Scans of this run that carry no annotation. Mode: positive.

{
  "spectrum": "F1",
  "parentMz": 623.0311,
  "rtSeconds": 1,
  "moz": [540.0062, 623.0325, 477.9883, 558.0195, 393.9700, 475.9937, 455.9868, 415.9712, 413.9789, 331.9543, 541.0092, 351.9633, 457.9825, 289.9458, 395.9650, 478.9903, 329.9551, 373.9607],
  "intensity": [100, 95, 38, 35, 27, 22, 20, 17, 17, 13, 12, 11, 7, 6, 6, 5, 5, 5]
}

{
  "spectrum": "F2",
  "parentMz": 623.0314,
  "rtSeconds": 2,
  "moz": [540.0060, 623.0328, 477.9892, 558.0168, 475.9933, 393.9704, 455.9869, 541.0114, 415.9742, 413.9752, 289.9438, 331.9510, 351.9605, 457.9812, 287.9478, 333.9505, 478.9881, 245.9419],
  "intensity": [100, 88, 39, 32, 22, 22, 21, 14, 13, 11, 9, 9, 8, 6, 6, 5, 5, 5]
}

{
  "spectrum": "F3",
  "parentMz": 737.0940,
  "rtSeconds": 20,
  "moz": [622.0289, 116.0758, 621.9550, 623.0396, 623.0092, 114.0720, 117.0788, 118.0788, 621.8994, 624.0173, 644.0001, 539.9830, 203.0471, 621.8535, 306.0888, 460.9850, 293.0573, 455.9880],
  "intensity": [100, 30, 15, 13, 9, 6, 6, 5, 4, 4, 4, 3, 3, 3, 3, 3, 3, 3]
}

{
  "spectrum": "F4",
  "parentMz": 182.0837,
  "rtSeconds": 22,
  "moz": [136.0802, 119.0546, 95.0568, 123.0494, 107.0548, 137.0859, 137.0687, 118.0697, 103.0602, 147.0498, 96.0606, 106.0734, 120.0563, 124.0514, 164.1099, 165.0583, 166.0547, 105.0390],
  "intensity": [100, 71, 49, 37, 26, 20, 11, 11, 10, 9, 6, 6, 5, 5, 5, 5, 4, 4]
}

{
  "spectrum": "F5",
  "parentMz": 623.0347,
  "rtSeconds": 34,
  "moz": [540.0058, 623.0309, 477.9879, 558.0151, 413.9789, 455.9855, 393.9694, 475.9938, 541.0117, 331.9562, 415.9704, 351.9618, 457.9821, 289.9435, 478.9732, 287.9468, 291.9414, 353.9571],
  "intensity": [100, 94, 34, 33, 21, 20, 20, 19, 12, 11, 10, 8, 8, 6, 5, 5, 5, 5]
}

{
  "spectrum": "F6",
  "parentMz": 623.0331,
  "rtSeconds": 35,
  "moz": [623.0316, 540.0050, 477.9911, 558.0145, 393.9702, 455.9863, 475.9897, 541.0067, 415.9724, 331.9534, 413.9749, 351.9607, 457.9816, 289.9440, 478.9884, 353.9555, 290.9265, 329.9560],
  "intensity": [100, 93, 39, 32, 24, 21, 21, 15, 15, 13, 11, 10, 8, 6, 5, 5, 5, 4]
}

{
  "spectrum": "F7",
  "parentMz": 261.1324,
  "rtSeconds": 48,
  "moz": [261.1318, 123.0524, 120.0498, 216.0965, 150.0627, 143.0876, 182.0868, 110.0448, 215.9070, 117.0779, 160.0365, 173.0905],
  "intensity": [100, 8, 6, 6, 5, 5, 5, 4, 4, 4, 4, 4]
}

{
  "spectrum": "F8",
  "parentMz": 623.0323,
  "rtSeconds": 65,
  "moz": [540.0070, 623.0326, 477.9897, 558.0173, 393.9704, 475.9935, 455.9911, 413.9782, 415.9730, 331.9541, 541.0078, 351.9606, 289.9438, 353.9589, 457.9790, 287.9471, 373.9620, 478.9904],
  "intensity": [100, 87, 41, 36, 26, 23, 20, 16, 14, 14, 13, 9, 8, 6, 6, 6, 5, 5]
}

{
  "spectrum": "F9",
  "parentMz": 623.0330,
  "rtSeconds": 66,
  "moz": [540.0051, 623.0313, 477.9888, 558.0187, 475.9937, 455.9875, 393.9706, 413.9781, 541.0024, 415.9714, 331.9536, 351.9625, 457.9824, 289.9470, 478.9909, 287.9502, 373.9643, 290.9237],
  "intensity": [100, 85, 40, 33, 25, 22, 20, 15, 13, 13, 12, 9, 7, 7, 5, 5, 5, 4]
}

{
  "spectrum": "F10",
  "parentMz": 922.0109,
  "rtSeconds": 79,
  "moz": [922.0151, 301.1486, 643.9949, 568.1172, 300.8757, 705.8587, 346.0594],
  "intensity": [100, 11, 9, 6, 6, 6, 5]
}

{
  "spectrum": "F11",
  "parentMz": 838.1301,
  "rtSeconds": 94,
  "moz": [622.0291, 217.0997, 144.0833, 623.0032, 623.0553, 287.0596, 621.9348, 218.0991, 539.9707, 265.0855, 185.0892, 621.8774, 288.0755, 236.0493, 324.0560],
  "intensity": [100, 45, 43, 16, 15, 12, 11, 10, 9, 8, 7, 7, 6, 6, 5]
}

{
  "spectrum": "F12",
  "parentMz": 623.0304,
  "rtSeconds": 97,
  "moz": [540.0057, 623.0331, 477.9919, 558.0175, 393.9706, 455.9890, 475.9936, 413.9774, 415.9696, 541.0101, 331.9526, 351.9574, 289.9476, 457.9831, 395.9665, 290.9308, 329.9629, 478.9785],
  "intensity": [100, 84, 38, 31, 24, 24, 23, 17, 17, 13, 11, 9, 7, 6, 6, 6, 5, 5]
}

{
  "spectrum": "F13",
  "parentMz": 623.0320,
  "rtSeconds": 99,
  "moz": [540.0069, 623.0333, 477.9877, 558.0169, 393.9714, 475.9913, 455.9887, 331.9539, 415.9719, 541.0076, 413.9743, 351.9540, 457.9856, 289.9443, 353.9551, 478.9767, 291.9407, 373.9655],
  "intensity": [100, 98, 40, 34, 27, 24, 21, 13, 13, 13, 13, 9, 9, 8, 5, 5, 5, 5]
}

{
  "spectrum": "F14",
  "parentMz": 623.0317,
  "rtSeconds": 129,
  "moz": [540.0061, 623.0320, 477.9904, 558.0170, 393.9704, 475.9919, 455.9901, 413.9779, 415.9706, 331.9529, 541.0068, 289.9454, 351.9613, 287.9482, 269.9402, 478.9827, 457.9813, 290.9289],
  "intensity": [100, 98, 49, 35, 22, 20, 19, 14, 14, 13, 13, 8, 8, 5, 5, 5, 5, 5]
}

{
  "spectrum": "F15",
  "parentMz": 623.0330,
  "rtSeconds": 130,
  "moz": [540.0060, 623.0316, 477.9900, 558.0153, 455.9878, 393.9709, 475.9931, 413.9822, 331.9559, 415.9724, 541.0076, 351.9636, 289.9462, 457.9854, 478.9813, 329.9590, 354.9370, 353.9598],
  "intensity": [100, 100, 41, 29, 25, 22, 22, 16, 15, 15, 11, 10, 8, 7, 7, 5, 5, 5]
}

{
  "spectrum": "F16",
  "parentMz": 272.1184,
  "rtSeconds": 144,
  "moz": [184.0206, 227.0621, 186.0168, 185.0212, 212.0348, 229.0545, 228.0605, 183.0331, 185.0008, 255.0826, 185.9526, 136.0760, 138.1324, 253.0441, 225.1716],
  "intensity": [100, 29, 28, 11, 8, 7, 7, 6, 5, 4, 4, 3, 3, 3, 3]
}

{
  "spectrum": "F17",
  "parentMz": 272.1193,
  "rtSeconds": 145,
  "moz": [184.0184, 227.0615, 186.0121, 229.0640, 212.0419, 183.9889, 185.0221, 187.0219, 228.0712, 183.0370, 225.0432, 156.0215, 136.0845, 108.0386, 146.0312, 255.0918, 140.1456, 212.0127],
  "intensity": [100, 35, 28, 12, 10, 10, 6, 6, 5, 5, 4, 4, 4, 4, 3, 3, 3, 3]
}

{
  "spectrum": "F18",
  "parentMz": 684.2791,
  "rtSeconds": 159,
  "moz": [203.0955, 143.0737, 221.1060, 185.0813, 145.0546, 97.0316, 144.0833, 127.0451, 222.0994, 622.0392, 113.0646, 279.1356, 141.0634, 173.0826, 145.0751, 163.0668, 355.0767, 186.0928],
  "intensity": [100, 64, 30, 27, 17, 11, 9, 9, 9, 8, 7, 7, 6, 6, 6, 6, 6, 6]
}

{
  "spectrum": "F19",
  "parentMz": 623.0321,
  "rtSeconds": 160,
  "moz": [540.0050, 623.0322, 477.9892, 558.0176, 475.9971, 393.9706, 455.9897, 413.9746, 415.9735, 331.9541, 540.9998, 351.9587, 457.9862, 289.9459, 353.9547, 395.9619, 329.9586, 247.9332],
  "intensity": [100, 87, 43, 29, 26, 24, 18, 15, 13, 11, 10, 9, 8, 7, 6, 6, 5, 5]
}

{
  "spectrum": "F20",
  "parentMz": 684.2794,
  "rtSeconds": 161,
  "moz": [143.0724, 203.0908, 185.0852, 221.1036, 113.0652, 622.0381, 97.0277, 204.0974, 144.0828, 186.0874, 239.0950, 145.0569, 155.0719, 240.0908, 163.0645, 279.1476, 117.0564, 185.0309],
  "intensity": [100, 62, 48, 40, 24, 23, 14, 12, 12, 10, 9, 9, 9, 9, 8, 8, 8, 7]
}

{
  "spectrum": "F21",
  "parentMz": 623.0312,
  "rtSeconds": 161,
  "moz": [540.0060, 623.0303, 477.9881, 558.0151, 393.9699, 455.9856, 475.9899, 413.9736, 415.9720, 331.9556, 541.0079, 351.9573, 289.9453, 457.9770, 269.9405, 287.9468, 291.9382, 125.9949],
  "intensity": [100, 90, 37, 34, 27, 20, 20, 16, 15, 12, 12, 9, 9, 8, 6, 5, 5, 5]
}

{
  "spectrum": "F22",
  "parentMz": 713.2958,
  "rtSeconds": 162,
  "moz": [143.0739, 203.0946, 185.0838, 221.1039, 113.0662, 279.1390, 97.0357, 243.1183, 347.1261, 204.0991, 325.1156, 127.0435, 155.0800, 145.0522, 261.1326, 155.0599, 167.0778, 622.0338],
  "intensity": [100, 100, 86, 53, 24, 21, 17, 16, 14, 14, 13, 13, 12, 11, 11, 8, 8, 7]
}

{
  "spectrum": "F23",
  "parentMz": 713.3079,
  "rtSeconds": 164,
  "moz": [203.0944, 143.0732, 185.0852, 113.0646, 221.1031, 279.1471, 127.0464, 145.0515, 155.0756, 186.0860, 347.1201, 97.0362, 243.1246, 144.0783, 261.1255, 127.0746, 139.0813, 167.0805],
  "intensity": [100, 77, 65, 30, 30, 22, 19, 18, 18, 13, 11, 11, 8, 8, 8, 8, 7, 6]
}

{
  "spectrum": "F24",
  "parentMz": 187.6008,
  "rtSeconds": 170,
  "moz": [164.0771, 163.0644, 158.0499, 96.0910],
  "intensity": [100, 86, 80, 69]
}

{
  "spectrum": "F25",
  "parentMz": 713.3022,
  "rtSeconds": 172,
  "moz": [143.0735, 203.0942, 185.0842, 221.1023, 204.0948, 279.1466, 127.0409, 113.0655, 97.0366, 145.0579, 144.0767, 155.0712, 243.1273, 97.0197, 173.0909, 114.0691, 161.0860, 203.0288],
  "intensity": [100, 86, 44, 40, 20, 19, 13, 10, 10, 9, 8, 7, 6, 6, 6, 6, 6, 5]
}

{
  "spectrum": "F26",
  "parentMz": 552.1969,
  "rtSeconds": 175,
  "moz": [376.1646, 332.1753, 261.1039, 377.1623, 333.1749, 305.0968, 358.1501, 304.1466, 233.0695, 262.1098, 226.1475, 245.0699, 235.1052, 377.1139, 493.2313, 493.1857, 275.1208, 287.0847],
  "intensity": [100, 65, 33, 15, 13, 9, 7, 5, 4, 4, 4, 4, 4, 3, 3, 3, 3, 3]
}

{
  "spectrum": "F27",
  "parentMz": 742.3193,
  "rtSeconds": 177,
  "moz": [203.0949, 185.0845, 143.0735, 221.1018, 279.1430, 97.0366, 113.0639, 161.0837, 144.0769, 243.1225, 155.0688, 143.0473, 167.0719, 111.0488, 145.0582, 261.1303, 280.1540, 127.0414],
  "intensity": [100, 72, 68, 37, 21, 18, 18, 13, 13, 11, 10, 8, 8, 6, 6, 6, 6, 6]
}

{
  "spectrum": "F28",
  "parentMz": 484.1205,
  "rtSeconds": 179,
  "moz": [481.2637, 165.0590, 482.2613, 481.1898, 123.0619, 121.0331, 482.1965, 158.0853, 341.0829, 166.0660, 170.0602, 201.1252, 283.0889, 374.1315, 224.0979, 165.0147, 205.1135, 215.1050],
  "intensity": [100, 97, 43, 11, 11, 11, 7, 7, 6, 6, 6, 6, 4, 4, 3, 3, 3, 3]
}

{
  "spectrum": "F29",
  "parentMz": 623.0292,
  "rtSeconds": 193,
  "moz": [540.0052, 623.0317, 477.9877, 558.0161, 393.9701, 475.9937, 455.9862, 413.9781, 541.0067, 415.9713, 331.9562, 351.9599, 457.9853, 289.9478, 478.9778, 291.9373, 353.9611, 290.9305],
  "intensity": [100, 87, 45, 37, 25, 22, 20, 19, 14, 12, 11, 10, 8, 7, 6, 5, 5, 5]
}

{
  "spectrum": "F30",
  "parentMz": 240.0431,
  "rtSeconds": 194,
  "moz": [194.0402, 166.0481, 196.0357, 151.0347, 149.0216, 164.0721, 195.0377, 131.0778, 115.0569, 134.0661, 167.0347, 168.0414, 116.0685, 162.0627, 153.0302, 137.0197, 139.0169, 159.0637],
  "intensity": [100, 26, 26, 22, 19, 15, 12, 12, 12, 8, 8, 7, 7, 6, 6, 5, 5, 4]
}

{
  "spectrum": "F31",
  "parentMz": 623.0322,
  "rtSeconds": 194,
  "moz": [540.0062, 623.0331, 558.0178, 477.9885, 393.9705, 475.9944, 455.9879, 413.9781, 415.9681, 541.0087, 331.9541, 351.9608, 289.9441, 329.9577, 457.9792, 333.9486, 287.9467, 395.9701],
  "intensity": [100, 90, 34, 31, 24, 22, 18, 14, 13, 13, 12, 11, 6, 6, 6, 5, 5, 5]
}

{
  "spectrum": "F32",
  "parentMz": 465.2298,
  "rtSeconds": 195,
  "moz": [465.2316, 165.0564, 282.0952, 446.2937, 446.3193, 230.9970, 146.0677, 196.0980, 233.0892, 302.0943, 195.0929, 270.1134, 136.0814, 115.0857, 262.0244, 306.0678, 348.0923, 235.0816],
  "intensity": [100, 13, 4, 4, 3, 3, 3, 3, 3, 3, 2, 2, 2, 2, 2, 2, 2, 2]
}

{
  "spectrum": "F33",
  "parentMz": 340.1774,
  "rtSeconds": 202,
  "moz": [177.1207, 263.1669, 164.0702, 233.0719, 281.1332, 165.0775, 322.1697, 196.0653, 323.0960, 338.1482, 136.0798, 337.6846, 126.0231, 179.0344, 271.0957, 282.1234, 178.0373, 121.0268],
  "intensity": [100, 83, 82, 77, 73, 72, 66, 64, 61, 59, 58, 53, 52, 52, 50, 49, 48, 47]
}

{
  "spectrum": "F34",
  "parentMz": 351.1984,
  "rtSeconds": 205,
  "moz": [177.1110, 133.0863, 303.1381, 256.1026, 271.1176, 287.1442, 347.1167, 221.1100, 166.0907, 226.0546, 283.1839, 241.1012, 176.0530, 273.1389, 144.1127, 259.0758, 267.1058, 227.0731],
  "intensity": [100, 88, 31, 30, 28, 28, 25, 23, 22, 22, 22, 21, 21, 21, 20, 20, 20, 19]
}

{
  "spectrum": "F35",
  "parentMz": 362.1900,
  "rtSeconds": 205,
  "moz": [362.1851, 245.1093, 133.0906, 177.1145, 316.1867, 360.1850, 136.0800, 301.1170, 268.0983, 257.0905, 360.1247, 207.0603, 259.1152, 283.0792, 313.1358, 255.1057, 173.0759, 267.1071],
  "intensity": [100, 95, 89, 87, 78, 67, 65, 50, 48, 48, 47, 46, 45, 43, 43, 43, 41, 41]
}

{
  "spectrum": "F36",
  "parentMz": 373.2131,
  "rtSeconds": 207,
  "moz": [251.1396, 121.0334, 188.1104, 133.0894, 165.0583, 177.1157, 189.1139, 252.1416, 245.0154, 235.1122, 116.0773, 194.0868, 205.1373, 234.1149, 166.0591, 115.0939, 122.0370, 217.1082],
  "intensity": [100, 86, 82, 21, 18, 15, 15, 14, 9, 8, 7, 6, 6, 6, 5, 4, 3, 3]
}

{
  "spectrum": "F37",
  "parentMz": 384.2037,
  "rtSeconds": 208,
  "moz": [384.2009, 133.0897, 327.0736, 381.6973, 382.2102, 221.1350, 177.1142, 166.0921, 283.1300, 280.0949, 251.0586, 165.0977, 191.0602, 381.1980, 279.1062, 287.1698, 220.0976, 206.0974],
  "intensity": [100, 24, 17, 12, 11, 9, 8, 7, 6, 6, 6, 6, 5, 5, 5, 5, 5, 5]
}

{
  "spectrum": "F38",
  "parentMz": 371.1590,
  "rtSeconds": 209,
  "moz": [121.0331, 188.1091, 251.1405, 252.1443, 116.0752, 189.1085, 122.0349, 177.1136, 235.1144, 136.0842, 234.1102, 205.1290, 133.0881],
  "intensity": [100, 48, 37, 9, 7, 6, 4, 3, 3, 3, 2, 2, 2]
}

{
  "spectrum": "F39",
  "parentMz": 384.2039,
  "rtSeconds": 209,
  "moz": [327.0783, 384.2009, 151.0399, 133.0896, 233.0573, 382.1510, 103.0451, 163.0819, 114.0631, 220.0665, 108.0537, 221.1389, 297.1051, 188.0829, 328.0717, 269.0805, 265.1063, 162.0963],
  "intensity": [100, 71, 64, 52, 45, 37, 32, 32, 31, 31, 29, 26, 25, 24, 24, 24, 23, 23]
}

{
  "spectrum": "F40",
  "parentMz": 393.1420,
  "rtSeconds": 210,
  "moz": [227.1175, 393.1404, 228.0970, 391.1969, 227.0871, 228.0796, 251.0812, 255.1183, 140.0754, 239.1239, 234.0615, 133.0945, 301.1196, 268.0784, 294.0756, 149.0285, 257.0966, 204.0984],
  "intensity": [100, 85, 55, 50, 46, 43, 37, 32, 28, 24, 24, 24, 23, 22, 21, 21, 21, 20]
}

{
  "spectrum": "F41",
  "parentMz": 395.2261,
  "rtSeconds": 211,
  "moz": [133.0901, 177.1184, 221.1397, 393.1379, 227.1126, 227.0935, 303.1465, 195.1260, 217.1075, 166.0551, 287.1496, 281.1341, 134.0884, 178.1161, 283.1750, 199.1039, 177.0701, 122.0600],
  "intensity": [100, 52, 24, 22, 14, 13, 12, 11, 10, 10, 9, 8, 8, 7, 7, 7, 7, 6]
}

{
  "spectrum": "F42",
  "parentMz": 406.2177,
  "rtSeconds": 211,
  "moz": [406.2157, 177.1174, 133.0918, 403.2132, 165.0620, 221.1421, 166.0619, 404.2101, 403.6957, 251.0735, 166.0911, 271.0691, 201.1180, 271.1149, 309.1256, 375.1965, 216.0485, 308.0891],
  "intensity": [100, 10, 10, 5, 4, 4, 4, 3, 3, 3, 2, 2, 2, 2, 2, 2, 2, 2]
}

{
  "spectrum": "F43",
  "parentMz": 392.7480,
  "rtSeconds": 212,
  "moz": [133.0902, 177.1160, 239.1568, 177.0630, 227.1203, 221.1426, 301.1200, 149.0262, 391.2020, 283.1766, 147.0455, 359.1607, 165.0616, 255.1265, 378.1454, 178.1183, 155.1014, 164.0720],
  "intensity": [100, 54, 15, 15, 13, 11, 10, 10, 9, 9, 9, 8, 8, 7, 7, 7, 7, 6]
}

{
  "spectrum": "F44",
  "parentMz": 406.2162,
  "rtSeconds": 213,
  "moz": [233.0771, 133.0912, 165.0602, 177.1180, 285.0667, 333.9975, 188.1038, 351.2229, 352.1837, 180.0623, 254.0980, 255.1139, 388.1207, 207.0648, 403.7234, 100.1190, 107.0807, 257.0093],
  "intensity": [100, 82, 55, 38, 30, 23, 19, 19, 17, 17, 17, 17, 17, 17, 16, 16, 16, 16]
}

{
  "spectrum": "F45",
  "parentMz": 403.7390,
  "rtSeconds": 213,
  "moz": [103.0456, 133.0888, 177.1152, 233.0790, 163.0992, 245.0873, 207.1284, 103.0124, 241.1143, 283.1674, 321.0941, 165.0587, 383.1475, 235.1241, 207.0607, 251.1668, 305.1588, 116.0381],
  "intensity": [100, 64, 56, 47, 24, 22, 22, 21, 19, 18, 18, 17, 17, 17, 17, 16, 16, 16]
}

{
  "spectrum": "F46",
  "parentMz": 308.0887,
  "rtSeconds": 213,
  "moz": [165.0582, 121.0325, 166.0622, 122.0377, 105.0345, 245.0857, 162.0422, 308.0933, 119.0846, 111.0497, 193.1207, 246.0878],
  "intensity": [100, 75, 19, 4, 3, 3, 3, 2, 2, 2, 2, 2]
}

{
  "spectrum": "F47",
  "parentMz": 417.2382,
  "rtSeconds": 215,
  "moz": [133.0915, 177.1160, 233.0767, 283.1501, 221.1423, 375.1996, 261.1319, 175.1029, 131.0747, 283.1763, 331.1839, 134.1018, 144.0812, 255.1224, 266.1834, 178.1173, 283.1155, 287.1506],
  "intensity": [100, 73, 15, 12, 12, 11, 10, 10, 10, 9, 8, 8, 7, 7, 7, 7, 7, 7]
}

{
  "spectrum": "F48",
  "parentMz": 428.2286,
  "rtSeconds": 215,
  "moz": [428.2291, 177.1148, 133.0900, 425.7180, 328.2411, 277.0871, 391.2094, 425.2215, 178.1274, 283.1477, 233.0795, 283.1821, 167.1376, 366.1754, 329.2520, 132.1107, 324.0920, 149.1379],
  "intensity": [100, 12, 11, 5, 5, 5, 4, 3, 3, 3, 3, 3, 2, 2, 2, 2, 2, 2]
}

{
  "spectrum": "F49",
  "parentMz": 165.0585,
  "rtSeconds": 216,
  "moz": [121.0341, 122.0384, 111.0458, 165.0587, 150.0649, 123.0732, 105.0425, 152.9596],
  "intensity": [100, 15, 12, 7, 5, 5, 3, 3]
}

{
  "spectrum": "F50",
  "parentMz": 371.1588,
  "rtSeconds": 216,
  "moz": [121.0321, 217.1001, 188.1118, 235.1098, 189.1100, 236.0966, 251.1392, 122.0356, 360.1311, 138.0579, 190.0936, 120.0516, 165.0701, 218.0953, 188.0676, 115.0936, 146.0777, 265.0575],
  "intensity": [100, 25, 23, 16, 15, 11, 9, 8, 7, 7, 7, 6, 5, 5, 5, 4, 4, 4]
}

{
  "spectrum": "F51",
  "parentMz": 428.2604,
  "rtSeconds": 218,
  "moz": [133.0907, 177.1133, 102.0737, 239.1472, 134.0943, 124.0823, 221.1434, 133.0531, 233.0773, 426.1953, 328.2505, 131.0756, 113.0662, 255.0561, 168.1192, 135.0507, 178.1232, 195.1255],
  "intensity": [100, 74, 27, 14, 13, 13, 11, 11, 10, 10, 9, 8, 8, 8, 7, 7, 6, 6]
}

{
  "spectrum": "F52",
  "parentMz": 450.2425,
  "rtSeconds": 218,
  "moz": [450.2435, 133.0905, 177.1146, 221.1348, 233.0785, 447.7387, 447.2436, 283.1761, 448.2248, 165.0583, 255.1178, 285.1901, 391.1987, 178.1231, 144.0833, 413.2268, 266.1680, 301.1125],
  "intensity": [100, 8, 6, 4, 4, 4, 4, 4, 3, 3, 2, 2, 2, 2, 2, 2, 2, 2]
}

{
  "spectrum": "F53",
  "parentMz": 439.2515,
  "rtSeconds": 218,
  "moz": [133.0902, 177.1166, 221.1379, 283.1824, 178.1193, 166.0972, 435.1892, 102.0743, 199.1019, 239.1328, 265.1690, 134.0919, 419.2334, 305.1606, 331.1664, 375.1997, 172.0777, 287.1403],
  "intensity": [100, 65, 34, 21, 21, 18, 18, 16, 16, 15, 15, 13, 13, 11, 11, 11, 10, 10]
}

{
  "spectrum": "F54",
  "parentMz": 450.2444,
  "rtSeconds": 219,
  "moz": [133.0914, 177.1154, 450.2488, 283.1642, 239.1462, 221.1342, 255.1141, 102.0713, 124.0858, 265.1548, 164.1061, 329.1353, 283.1074, 331.1679, 184.0776, 239.1211, 133.1276, 212.0948],
  "intensity": [100, 53, 51, 17, 16, 12, 11, 9, 8, 8, 8, 7, 6, 6, 5, 5, 5, 5]
}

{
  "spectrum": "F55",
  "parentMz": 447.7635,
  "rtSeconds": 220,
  "moz": [133.0876, 177.1176, 103.0461, 239.1516, 283.1662, 102.0711, 147.0708, 207.1223, 221.1437, 103.0299, 217.0861, 274.1068, 361.1177, 255.0814, 180.0750, 310.1716, 233.0881, 397.2511],
  "intensity": [100, 41, 24, 12, 11, 11, 10, 10, 8, 7, 6, 6, 6, 6, 5, 5, 5, 5]
}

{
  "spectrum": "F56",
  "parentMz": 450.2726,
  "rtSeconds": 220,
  "moz": [133.0903, 177.1168, 301.1192, 102.0758, 134.0972, 283.1117, 221.1406, 283.1768, 131.0688, 267.0729, 166.0752, 448.2231, 159.1030, 275.1078, 227.0871, 103.0440, 116.1030, 195.1200],
  "intensity": [100, 37, 10, 10, 9, 8, 8, 6, 5, 5, 4, 4, 4, 4, 4, 4, 4, 4]
}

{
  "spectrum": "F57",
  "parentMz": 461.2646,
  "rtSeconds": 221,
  "moz": [133.0905, 177.1155, 221.1379, 283.1741, 357.0732, 178.1184, 283.1110, 134.0944, 265.1614, 305.1596, 301.1195, 375.0835, 435.2253, 284.1768, 331.1582, 233.0699, 239.1545, 259.1129],
  "intensity": [100, 54, 21, 13, 10, 9, 9, 8, 8, 7, 7, 7, 7, 7, 6, 6, 6, 6]
}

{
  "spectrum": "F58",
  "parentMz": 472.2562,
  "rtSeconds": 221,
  "moz": [472.2558, 133.0897, 177.1159, 469.2318, 283.1695, 221.1311, 140.0652, 287.1377, 470.2571, 212.0732, 169.0891, 131.0769, 347.1447, 196.1276, 396.1425, 114.0748, 255.1225, 261.1374],
  "intensity": [100, 26, 15, 7, 6, 4, 4, 4, 4, 4, 3, 3, 3, 3, 3, 3, 3, 3]
}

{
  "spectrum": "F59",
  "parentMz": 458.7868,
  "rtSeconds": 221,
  "moz": [133.0909, 177.1136, 103.0450, 131.0713, 437.2370, 195.1108, 227.1199, 283.1789, 221.1424, 441.1284, 302.1218, 259.1077, 165.0515, 457.2308, 179.1273, 208.0624, 134.0660, 199.1164],
  "intensity": [100, 62, 57, 14, 13, 12, 11, 11, 10, 10, 9, 9, 8, 8, 8, 8, 8, 8]
}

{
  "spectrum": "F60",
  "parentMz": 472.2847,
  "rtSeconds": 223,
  "moz": [133.0903, 177.1144, 117.0979, 239.1486, 178.1147, 164.1172, 221.1409, 102.0685, 146.0887, 283.0975, 155.0985, 195.1246, 134.0959, 159.1137, 124.0851, 187.1436, 342.1556, 343.1516],
  "intensity": [100, 54, 13, 12, 8, 8, 7, 6, 6, 6, 6, 6, 5, 5, 5, 5, 5, 5]
}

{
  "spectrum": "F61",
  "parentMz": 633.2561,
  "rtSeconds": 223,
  "moz": [255.1145, 301.1121, 165.0602, 283.1111, 302.1340, 256.1243, 497.2234, 241.1047, 323.1026, 303.1185, 259.1326, 302.0940, 133.0948, 284.1128, 324.1019, 169.1090, 502.2862, 240.0905],
  "intensity": [100, 55, 22, 19, 15, 15, 15, 13, 13, 12, 11, 10, 10, 9, 8, 8, 8, 8]
}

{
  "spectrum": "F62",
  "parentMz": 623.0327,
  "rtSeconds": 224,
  "moz": [540.0042, 623.0315, 477.9906, 558.0165, 475.9932, 393.9717, 455.9879, 331.9546, 413.9766, 415.9720, 541.0085, 351.9622, 289.9456, 457.9806, 478.9926, 291.9376, 559.0209, 287.9502],
  "intensity": [100, 100, 41, 35, 30, 26, 23, 17, 16, 16, 13, 11, 8, 7, 6, 6, 6, 5]
}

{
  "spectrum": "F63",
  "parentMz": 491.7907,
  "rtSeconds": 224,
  "moz": [133.0914, 177.1154, 283.1780, 239.1503, 103.0426, 102.0720, 134.0936, 144.0839, 131.0746, 221.1456, 235.1255, 287.1428, 363.1649, 303.1214, 207.1190, 301.1201, 405.1636, 236.1177],
  "intensity": [100, 44, 12, 12, 10, 9, 8, 7, 6, 6, 6, 6, 5, 5, 5, 4, 4, 4]
}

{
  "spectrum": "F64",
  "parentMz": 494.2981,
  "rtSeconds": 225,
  "moz": [133.0904, 177.1160, 239.1501, 115.0817, 102.0753, 134.0900, 103.0446, 221.1413, 124.0848, 135.1082, 178.1199, 146.0974, 159.1041, 451.2187, 103.0192, 111.0732, 117.0965, 175.0812],
  "intensity": [100, 49, 14, 12, 12, 10, 8, 7, 7, 6, 6, 6, 6, 5, 5, 5, 4, 4]
}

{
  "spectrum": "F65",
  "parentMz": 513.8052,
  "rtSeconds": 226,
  "moz": [133.0919, 177.1151, 221.1433, 175.1010, 287.1491, 103.0431, 283.1725, 252.0868, 134.0942, 239.1434, 243.1237, 512.2043, 437.2322, 155.1053, 494.2552, 131.0755, 199.0956, 511.2161],
  "intensity": [100, 97, 24, 22, 22, 21, 19, 15, 11, 11, 11, 10, 9, 9, 9, 9, 9, 8]
}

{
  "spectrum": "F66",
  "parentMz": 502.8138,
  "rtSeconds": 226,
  "moz": [133.0897, 177.1165, 103.0458, 501.2698, 283.1726, 330.0236, 131.0742, 201.0276, 147.0926, 265.1688, 134.0924, 301.1078, 349.1654, 369.1031, 255.1190, 199.1505, 299.1082, 347.1066],
  "intensity": [100, 86, 46, 27, 14, 14, 12, 11, 11, 11, 10, 10, 10, 9, 9, 9, 8, 8]
}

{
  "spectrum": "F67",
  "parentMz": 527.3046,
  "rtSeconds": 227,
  "moz": [133.0907, 177.1162, 221.1388, 283.1726, 166.0981, 175.0990, 195.1263, 239.1505, 265.1609, 144.0809, 327.1948, 479.2505, 525.2949, 199.0986, 134.0938, 131.0778, 178.1163, 524.2701],
  "intensity": [100, 92, 21, 17, 13, 10, 9, 9, 7, 7, 7, 7, 6, 5, 5, 5, 5, 5]
}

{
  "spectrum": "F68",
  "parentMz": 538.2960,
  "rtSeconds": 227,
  "moz": [538.2961, 133.0913, 177.1141, 221.1431, 144.0809, 535.7917, 166.0968, 283.1715, 210.1196, 188.0979, 535.2947, 239.1501, 232.1237, 195.1216, 309.1907, 131.0780, 481.2203, 521.2981],
  "intensity": [100, 13, 8, 6, 5, 5, 4, 3, 3, 3, 2, 2, 1, 1, 1, 1, 1, 1]
}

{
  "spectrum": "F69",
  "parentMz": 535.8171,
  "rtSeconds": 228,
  "moz": [177.1144, 133.0904, 221.1396, 166.0932, 283.1754, 188.1049, 144.0826, 178.1181, 239.1499, 131.0803, 222.1477, 284.1764, 124.0876, 534.2755, 535.8094, 210.1197, 287.1521, 232.1283],
  "intensity": [100, 68, 34, 28, 26, 21, 19, 19, 11, 9, 9, 9, 9, 9, 8, 8, 7, 7]
}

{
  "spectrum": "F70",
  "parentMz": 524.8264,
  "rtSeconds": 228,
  "moz": [133.0902, 177.1154, 523.2673, 221.1391, 283.1729, 175.1009, 102.0738, 131.0753, 178.1158, 419.2179, 103.0466, 243.1257, 134.0913, 299.1162, 239.1512, 126.0241, 113.0675, 337.0969],
  "intensity": [100, 72, 28, 19, 12, 11, 11, 11, 9, 8, 7, 7, 6, 6, 6, 6, 5, 5]
}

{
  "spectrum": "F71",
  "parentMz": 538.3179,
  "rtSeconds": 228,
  "moz": [133.0905, 177.1155, 239.1501, 146.1007, 102.0769, 131.0762, 221.1371, 283.1743, 265.1674, 134.0932, 103.0454, 178.1180, 155.1025, 458.2918, 121.1053, 166.0945, 175.1042, 203.1813],
  "intensity": [100, 59, 13, 13, 13, 12, 11, 10, 8, 8, 8, 6, 5, 5, 5, 5, 5, 5]
}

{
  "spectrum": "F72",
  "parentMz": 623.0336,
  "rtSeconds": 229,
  "moz": [540.0062, 623.0317, 477.9892, 558.0186, 393.9692, 475.9962, 455.9890, 413.9776, 415.9736, 541.0132, 331.9511, 351.9607, 289.9452, 329.9580, 290.9299, 478.9714, 457.9802, 373.9686],
  "intensity": [100, 90, 36, 32, 26, 22, 20, 17, 15, 11, 11, 9, 8, 5, 5, 4, 4, 4]
}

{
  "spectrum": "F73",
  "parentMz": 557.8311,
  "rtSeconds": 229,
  "moz": [133.0895, 177.1123, 283.1790, 221.1431, 188.1050, 144.0818, 166.0938, 210.1210, 232.1261, 131.0743, 239.1443, 175.0973, 133.0552, 309.1914, 199.1027, 178.1142, 556.2568, 331.1662],
  "intensity": [100, 82, 38, 29, 24, 23, 20, 17, 14, 11, 10, 10, 10, 9, 8, 8, 7, 7]
}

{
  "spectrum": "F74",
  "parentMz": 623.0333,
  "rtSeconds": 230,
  "moz": [623.0335, 540.0073, 477.9914, 558.0174, 393.9706, 475.9936, 455.9867, 413.9823, 331.9550, 541.0089, 415.9730, 351.9631, 457.9864, 289.9482, 478.9922, 125.9976, 559.0195, 291.9409],
  "intensity": [100, 99, 48, 34, 25, 23, 21, 14, 14, 13, 13, 10, 7, 7, 6, 6, 5, 5]
}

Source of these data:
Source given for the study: animalia
Acquired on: maXis
Preparation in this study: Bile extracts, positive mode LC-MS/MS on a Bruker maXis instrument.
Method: positive mode LC-MS/MS, maXis
Material: bile
Title: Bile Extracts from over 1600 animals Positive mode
